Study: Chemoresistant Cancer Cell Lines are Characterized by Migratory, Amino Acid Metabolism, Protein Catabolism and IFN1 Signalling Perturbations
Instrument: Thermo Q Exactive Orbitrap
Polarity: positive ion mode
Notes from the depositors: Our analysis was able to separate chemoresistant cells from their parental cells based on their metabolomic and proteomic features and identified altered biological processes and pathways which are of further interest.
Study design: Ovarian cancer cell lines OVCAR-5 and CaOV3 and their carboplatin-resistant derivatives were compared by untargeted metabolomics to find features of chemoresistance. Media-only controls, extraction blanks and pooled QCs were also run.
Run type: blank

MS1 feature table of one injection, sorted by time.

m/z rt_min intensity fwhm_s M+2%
383.2174 17.56 3.7e5 10 -
119.1178 17.58 7.8e5 11 -
464.3355 17.58 5.0e5 6 -
342.2650 17.58 4.5e5 8 -
391.2838 17.59 5.4e5 71 -
398.3245 17.59 3.1e5 8 -
139.0504 17.61 4.5e5 14 -
502.7116 17.62 7.2e5 11 -
414.7813 17.62 3.8e5 20 -
331.7556 17.64 5.4e5 19 -
398.8261 17.64 3.0e5 10 -
225.1315 17.65 4.7e5 60 -
88.0757 17.65 3.5e5 45 -
349.2648 17.67 1.2e6 63 -
387.2488 17.67 9.1e5 16 -
131.9616 17.67 8.7e5 5 -
277.2294 17.67 6.3e5 13 -
171.1490 17.67 6.0e5 97 -
118.0824 17.67 3.6e5 48 -
192.0554 17.67 3.6e5 6 -
125.9536 17.68 6.5e5 47 -
147.0278 17.68 5.9e5 21 -
223.0964 17.68 4.1e5 14 -
332.8524 17.68 3.8e5 6 -
123.9548 17.70 8.5e5 37 -
122.9802 17.70 3.8e5 6 -
421.0550 17.70 3.0e5 15 -
146.9603 17.71 1.3e6 29 -
164.9815 17.71 9.7e5 50 -
100.1121 17.71 4.6e5 45 -
217.1070 17.71 3.8e5 17 -
326.8286 17.71 1.8e5 11 -
147.0040 17.74 9.4e5 16 -
340.2170 17.74 6.4e5 68 -
375.2394 17.74 4.3e5 36 -
322.8672 17.74 4.3e5 14 -
334.8736 17.74 4.3e5 11 -
128.0709 17.74 3.2e5 29 -
388.2529 17.74 2.6e5 10 -
250.8917 17.77 9.3e5 10 -
356.8559 17.77 3.7e5 6 -
600.4053 17.79 5.4e5 30 -
139.0181 17.79 5.2e5 18 -
290.8843 17.79 5.0e5 11 -
324.8657 17.79 4.1e5 6 -
472.3771 17.80 6.8e5 46 -
209.1650 17.80 5.7e5 82 -
332.1220 17.80 4.7e5 14 -
279.1591 17.80 4.1e5 48 -
312.8921 17.80 3.9e5 6 -
85.0638 17.80 2.6e5 6 -
250.1184 17.82 4.5e5 19 -
288.2533 17.84 1.0e6 45 -
184.9202 17.84 9.5e5 17 -
149.0231 17.84 7.4e5 65 -
146.9565 17.84 6.1e5 14 -
146.9257 17.84 3.4e5 13 -
151.0967 17.84 3.4e5 33 -
147.0002 17.85 1.1e6 19 -
227.6769 17.85 1.1e6 21 -
289.0973 17.85 2.5e5 5 -
146.9961 17.87 1.1e6 17 -
132.1019 17.87 7.7e5 71 -
186.1240 17.87 3.8e5 8 -
105.9574 17.87 3.1e5 9 -
194.8941 17.87 2.6e5 7 -
276.1958 17.88 1.1e6 73 -
145.0290 17.88 1.1e6 8 -
147.0270 17.88 5.2e5 25 -
126.1027 17.88 3.9e5 5 -
257.1499 17.88 3.9e5 15 -
158.1540 17.88 3.3e5 8 -
222.1124 17.90 4.3e5 17 -
223.0963 17.91 4.0e5 12 -
145.8679 17.91 3.9e5 16 -
144.1044 17.91 3.5e5 6 -
105.9484 17.91 3.1e5 7 -
266.8656 17.93 5.5e5 13 -
344.8399 17.93 3.5e5 13 -
244.2018 17.93 3.4e5 14 -
502.7114 17.94 5.0e5 25 -
272.2333 17.94 3.4e5 11 -
113.0708 17.94 2.9e5 26 -
200.8939 17.96 1.2e6 13 -
146.9642 17.96 9.8e5 17 -
282.8396 17.96 6.9e5 16 -
413.2886 17.96 6.0e5 39 -
131.1179 17.96 3.5e5 12 -
349.7663 17.97 5.5e5 29 -
324.8657 17.97 3.6e5 13 -
233.8760 17.97 3.5e5 7 -
145.0295 17.99 1.2e6 25 -
327.8469 18.00 8.6e5 10 -
139.0503 18.00 4.6e5 6 -
600.4051 18.00 4.5e5 21 -
414.7813 18.00 3.6e5 17 -
331.8133 18.00 3.3e5 22 -
192.0555 18.02 3.2e5 8 -
370.0127 18.05 4.5e5 13 -
217.0333 18.05 4.5e5 20 -
235.8732 18.05 3.2e5 9 -
504.7087 18.06 4.4e5 20 -
122.9456 18.08 3.7e5 29 -
332.1625 18.08 3.1e5 11 -
259.0253 18.08 2.6e5 6 -
400.2428 18.09 3.0e5 5 -
331.2540 18.11 1.1e6 38 -
100.1119 18.11 3.5e5 6 -
144.1045 18.14 3.9e5 9 -
192.8643 18.14 3.1e5 16 -
85.0639 18.14 2.6e5 16 -
372.2492 18.14 2.3e5 8 -
120.1020 18.14 2.1e5 7 -
218.8661 18.17 5.7e5 61 -
262.8554 18.17 3.7e5 7 -
421.1732 18.20 4.7e5 28 -
233.8907 18.20 3.7e5 8 -
260.8577 18.22 9.8e5 69 -
103.9504 18.22 3.0e5 13 -
100.1121 18.23 4.4e5 12 -
267.1290 18.23 3.2e5 5 -
145.0046 18.25 1.3e6 8 -
279.1588 18.25 2.3e5 7 -
472.8235 18.26 4.9e5 6 -
300.8117 18.28 7.6e5 16 -
94.9321 18.28 5.5e5 11 -
860.5921 18.28 4.2e5 21 -
98.9260 18.28 2.7e5 10 -
131.1180 18.29 4.5e5 12 -
324.8256 18.29 4.3e5 7 -
370.0134 18.29 4.2e5 4 -
274.8102 18.29 4.2e5 5 -
356.7774 18.29 3.4e5 6 -
133.9599 18.29 2.7e5 13 -
146.9963 18.31 7.5e5 5 -
600.4045 18.31 4.9e5 12 -
340.2168 18.31 4.3e5 5 -
378.7171 18.31 4.1e5 6 -
103.9509 18.31 3.8e5 25 -
762.6358 18.31 3.5e5 5 -
504.7099 18.31 2.9e5 5 -
243.9807 18.32 1.2e6 64 -
362.8121 18.32 5.4e5 27 -
580.6984 18.32 3.6e5 7 -
624.7245 18.34 8.4e5 23 -
839.6129 18.34 6.3e5 28 -
462.7686 18.34 5.8e5 14 -
331.7554 18.34 4.2e5 6 -
697.5398 18.35 1.0e6 15 -
412.1926 18.35 5.6e5 61 -
250.8532 18.35 3.2e5 5 -
824.6351 18.37 3.3e5 15 -
622.7263 18.38 1.2e6 41 -
176.8965 18.38 4.9e5 10 -
662.6810 18.38 4.9e5 12 -
1140.4743 18.38 3.9e5 16 -
100.1119 18.38 3.8e5 12 -
460.7704 18.40 1.1e6 49 -
198.9231 18.40 7.2e5 87 -
315.7906 18.40 4.6e5 33 -
276.8082 18.40 3.9e5 17 -
637.3585 18.40 2.9e5 6 -
92.0582 18.40 2.8e5 56 -
522.7707 18.41 8.8e5 36 -
760.6361 18.41 5.7e5 38 -
277.8351 18.41 4.9e5 46 -
716.6112 18.41 3.7e5 11 -
176.9385 18.41 2.8e5 7 -
722.6818 18.43 5.7e5 44 -
126.1028 18.43 3.0e5 18 -
217.0332 18.43 2.6e5 11 -
400.7672 18.43 2.5e5 8 -
454.6980 18.44 9.8e5 29 -
288.0070 18.44 8.0e5 41 -
539.7482 18.44 6.0e5 28 -
552.6563 18.44 4.6e5 30 -
658.6770 18.44 3.0e5 12 -
719.4689 18.46 9.3e5 45 -
742.6534 18.46 8.5e5 29 -
442.7852 18.46 8.0e5 15 -
1076.4773 18.46 7.6e5 25 -
1078.4763 18.46 6.5e5 34 -
780.6080 18.46 5.2e5 25 -
248.8549 18.46 3.3e5 16 -
274.8106 18.46 3.2e5 8 -
739.6582 18.47 7.6e5 23 -
842.6075 18.47 7.5e5 25 -
280.8279 18.47 7.3e5 35 -
374.7498 18.47 5.1e5 28 -
342.8287 18.47 4.7e5 36 -
491.8021 18.47 3.4e5 13 -
940.5651 18.49 1.2e6 25 -
146.9999 18.49 1.0e6 10 -
146.9573 18.49 6.6e5 12 -
677.6567 18.49 6.5e5 25 -
516.6989 18.49 6.3e5 41 -
398.7697 18.49 6.3e5 31 -
816.5657 18.49 5.8e5 17 -
240.8740 18.49 5.4e5 52 -
178.8674 18.49 4.9e5 45 -
